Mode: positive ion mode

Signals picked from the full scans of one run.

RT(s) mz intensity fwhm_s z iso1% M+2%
47 778.637 2.1e2 3 - - -
47 610.711 1.9e2 2 - - -
47 946.553 1.8e2 3 1 39 90
47 1032.512 1.6e2 2 - - -
47 780.631 1.5e2 4 - - -
47 1116.482 1.5e2 3 1 45 -
47 1030.518 1.3e2 4 1 56 -
47 1200.434 1.3e2 3 - - -
47 294.839 1.2e2 5 - - -
47 930.584 1.1e2 3 - - -
47 1048.491 1.1e2 4 1 47 -
47 1046.494 1.0e2 3 - - -
47 1284.404 9.9e1 3 - - -
47 1016.540 8.9e1 2 - - -
47 932.582 8.7e1 3 - - -
47 950.550 8.6e1 2 - - -
47 1082.499 8.1e1 2 - - -
47 530.746 7.5e1 3 - - -
47 1098.507 7.3e1 3 - - -
47 1166.456 6.9e1 3 - - -
47 1073.488 6.9e1 3 - - -
47 1452.329 6.8e1 3 - - -
47 1454.321 6.5e1 3 - - -
47 989.543 6.1e1 3 - - -
47 1352.390 5.9e1 3 - - -
47 542.724 1.3e3 3 - - -
47 292.843 1.2e3 3 - - -
47 122.921 1.1e3 2 - - -
47 458.764 1.1e3 3 - - -
47 544.723 7.6e2 3 1 8 23
47 208.883 6.5e2 3 - - -
47 460.763 5.1e2 3 - - -
47 442.792 4.3e2 3 - - -
47 374.806 2.3e2 3 - - -
47 626.686 2.2e2 3 - - -
47 124.922 2.2e2 4 - - -
47 444.792 1.9e2 3 - - -
47 291.848 1.7e2 3 - - -
47 862.596 1.7e2 3 - - -
47 358.834 1.6e2 3 - - -
47 796.609 1.4e2 3 - - -
47 962.532 1.3e2 3 - - -
47 696.673 1.3e2 2 - - -
47 880.570 1.3e2 2 - - -
47 612.711 1.1e2 3 - - -
47 462.763 1.1e2 3 - - -
47 952.518 8.6e1 3 - - -
47 1034.509 8.4e1 3 - - -
47 376.804 7.4e1 3 - - -
47 954.520 7.3e1 3 - - -
47 966.521 7.3e1 3 - - -
47 1285.392 6.0e1 2 - - -
48 1052.482 6.0e1 4 - - -
48 702.636 5.9e1 4 - - -
49 212.847 4.2e2 3 - - -
49 185.031 6.7e2 2 - - -
49 175.118 3.1e2 3 - - -
49 105.110 9.6e1 2 - - -
49 448.751 7.9e1 2 - - -
50 147.074 7.9e2 3 - - -
50 305.132 1.3e2 2 - - -
50 134.044 1.1e2 2 - - -
50 184.072 1.1e2 3 - - -
50 298.991 6.9e1 3 - - -
50 130.046 4.9e2 5 - - -
50 258.107 1.6e2 4 - - -
50 446.748 7.3e1 3 - - -
51 258.111 1.4e2 4 - - -
51 148.057 5.3e2 3 - - -
51 104.069 1.7e2 3 - - -
51 102.054 1.2e2 3 - - -
52 118.086 5.8e1 3 - - -
53 219.025 1.7e2 3 - - -
53 203.050 6.2e1 4 - - -
54 455.111 6.4e2 2 - - -
54 439.138 6.7e1 2 - - -
54 564.205 5.7e1 3 - - -
54 138.052 3.7e2 3 - - -
55 293.061 6.0e2 3 - - -
55 263.015 3.8e2 3 - - -
55 116.068 2.9e2 2 - - -
56 276.118 1.3e2 2 - - -
56 543.124 1.2e3 3 1 22 -
56 705.178 3.8e2 2 - - -
56 335.059 3.3e2 4 - - -
56 363.067 2.8e2 2 - - -
56 490.171 2.2e2 3 1 21 -
56 685.235 2.2e2 3 - - -
56 867.235 1.4e2 3 - - -
56 261.034 1.3e2 5 - - -
56 259.082 6.5e1 3 - - -
57 325.108 9.4e2 3 1 17 -
57 343.121 5.6e2 2 1 15 -
57 127.037 3.9e2 3 1 9 -
57 505.172 3.1e2 2 - - -
57 145.048 2.9e2 3 - - -
57 523.181 2.0e2 2 - - -
57 361.131 1.8e2 3 - - -
57 163.060 1.6e2 3 - - -
57 289.090 1.6e2 3 - - -
57 123.055 1.2e2 2 - - -
57 441.092 9.4e1 4 - - -
57 489.192 9.0e1 5 - - -
57 271.080 8.3e1 3 - - -
57 900.196 7.2e1 3 - - -
57 109.028 6.8e1 3 - - -
57 432.169 6.3e1 4 - - -
57 307.101 5.8e1 3 - - -
57 348.066 6.7e2 3 - - -
57 490.177 1.4e2 3 - - -
57 783.216 1.4e2 3 1 45 -
57 279.047 1.2e2 4 - - -
57 527.155 1.1e2 4 - - -
57 1080.268 6.0e1 4 - - -
58 381.063 3.0e3 6 - - -
58 365.100 6.8e2 7 1 16 -
58 738.145 2.1e2 5 1 53 -
58 1065.303 1.6e2 4 - - -
58 576.092 1.1e2 5 - - -
58 558.080 1.1e2 4 - - -
58 712.188 1.1e2 4 2 62 -
58 541.129 1.0e2 4 2 53 -
58 174.076 7.8e1 2 - - -
58 516.187 7.7e1 2 - - -
58 883.742 6.4e1 4 2 75 -
58 484.112 6.2e1 3 - - -
58 414.045 5.9e1 4 - - -
58 448.163 5.8e1 4 - - -
58 723.188 3.6e2 5 1 28 19
58 476.159 1.1e2 6 1 27 -
58 275.993 7.4e1 5 - - -
59 396.033 9.5e1 8 - - -
59 836.119 6.5e1 7 - - -
59 837.121 9.3e1 5 1 35 -
60 517.000 5.8e1 5 - - -
60 837.133 9.1e1 9 - - -
60 275.989 6.5e1 6 - - -
61 460.199 8.0e1 4 - - -
61 495.014 6.2e1 7 - - -
77 118.085 8.1e1 5 - - -
79 348.065 7.6e2 3 1 17 -
79 484.114 7.6e1 2 - - -
79 146.092 7.2e1 2 - - -
86 150.057 1.1e2 5 - - -
86 133.029 6.6e1 4 - - -
86 133.032 7.3e1 5 - - -
89 169.012 1.4e2 3 1 11 -
89 227.014 1.3e2 3 - - -
89 242.989 1.0e2 2 - - -
90 437.969 9.6e1 3 - - -
90 337.085 9.5e1 3 2 31 -
90 322.080 5.8e1 7 - - -
90 393.979 1.2e2 2 - - -
90 129.017 1.1e2 3 - - -
90 139.002 9.8e1 3 - - -
90 438.975 7.7e1 3 - - -
96 130.049 7.6e1 5 - - -
100 165.053 1.8e2 6 1 13 -
100 123.043 1.8e2 8 1 9 -
101 141.959 6.1e1 42 - - -
109 322.082 9.9e1 8 2 27 -
110 322.078 1.1e2 5 2 25 -
110 332.133 1.1e2 3 - - -
111 113.033 6.6e1 4 - - -
113 182.079 3.9e2 3 1 13 -
113 613.155 2.8e2 3 1 30 15
113 165.052 2.5e2 3 - - -
113 136.075 1.5e2 3 - - -
113 484.113 1.1e2 6 1 22 16
113 355.071 8.2e1 3 - - -
113 308.085 7.9e1 5 - - -
113 123.044 5.7e1 3 - - -
114 307.075 3.5e2 3 2 29 -
114 308.080 9.0e1 3 - - -
114 101.023 1.1e2 4 - - -
114 484.109 9.4e1 5 1 27 19
114 289.970 7.1e1 2 - - -
117 170.045 6.3e1 4 - - -
118 132.100 1.9e2 3 1 12 -
118 348.066 1.8e2 2 - - -
119 269.106 2.5e2 3 - - -
120 268.095 1.2e3 2 - - -
120 136.061 2.2e2 3 - - -
123 132.099 3.1e2 3 1 9 -
123 152.056 5.9e1 3 - - -
127 346.113 5.8e1 2 - - -
130 229.154 7.2e1 3 - - -
136 335.126 7.1e1 2 - - -
154 166.083 4.3e2 3 - - -
154 120.078 3.4e2 3 1 13 -
163 220.117 2.2e2 3 - - -
164 219.132 6.1e1 3 - - -
167 404.149 5.6e1 5 - - -
167 219.048 7.5e1 3 - - -
167 259.042 6.9e1 3 - - -
167 404.145 6.2e1 4 - - -
171 219.049 8.1e1 3 - - -
176 474.169 2.5e2 3 1 29 -
176 319.132 1.3e2 4 - - -
184 501.121 7.4e1 3 - - -
